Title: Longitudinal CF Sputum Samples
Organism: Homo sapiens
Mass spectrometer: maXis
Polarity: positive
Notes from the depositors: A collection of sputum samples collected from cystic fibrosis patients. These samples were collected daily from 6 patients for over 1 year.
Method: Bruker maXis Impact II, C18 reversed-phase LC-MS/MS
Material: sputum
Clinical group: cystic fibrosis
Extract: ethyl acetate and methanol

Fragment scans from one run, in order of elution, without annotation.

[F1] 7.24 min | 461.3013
292.298 100
312.274 73
254.282 23
310.311 19
313.279 17
162.024 12
116.017 10
398.273 9
266.285 8
269.232 8

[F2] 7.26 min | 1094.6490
494.323 100
490.330 52
495.326 25
491.335 18
353.304 16
476.312 16
477.315 15
496.372 13
433.271 10
354.308 6

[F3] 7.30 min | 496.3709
184.072 100
104.107 35
124.998 27
353.301 16
494.356 14
496.372 12
181.026 12
354.310 10
393.289 9
322.309 7

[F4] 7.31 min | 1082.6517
341.306 100
482.320 55
480.304 30
483.327 28
546.348 27
766.574 26
184.075 25
342.303 21
782.568 20
547.353 16

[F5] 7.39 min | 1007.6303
482.323 100
341.304 26
483.326 26
464.313 18
342.308 6
484.330 5
526.311 5
465.316 4
421.269 4
527.311 2

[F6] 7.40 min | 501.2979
461.262 100
341.303 21
443.256 18
462.264 8
361.273 7
477.230 6
342.306 4
164.011 3
495.227 3
194.998 3

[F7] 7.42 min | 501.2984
461.262 100
443.253 17
361.270 15
341.302 14
462.258 10
195.001 8
123.083 5
486.289 4
313.277 3
335.168 3

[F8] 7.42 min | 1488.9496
524.370 100
482.322 51
525.371 22
483.326 9
760.586 8
963.646 8
526.376 6
761.586 5
734.575 5
964.656 4

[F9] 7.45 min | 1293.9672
1293.972 100
524.369 72
770.606 50
184.073 45
546.348 30
771.605 24
525.371 20
1291.960 12
766.583 12
772.611 10

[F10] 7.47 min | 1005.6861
524.370 100
525.371 28
482.326 18
546.352 11
341.302 8
526.380 7
464.317 4
104.108 4
506.363 3
400.332 3

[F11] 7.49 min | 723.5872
184.073 100
337.273 26
585.521 15
361.274 11
340.318 7
390.275 7
723.581 6
185.076 6
362.273 4
586.523 4

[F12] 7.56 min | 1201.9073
734.569 100
735.572 44
184.072 28
731.613 17
736.568 11
732.585 10
782.551 9
732.555 9
366.135 9
572.364 8
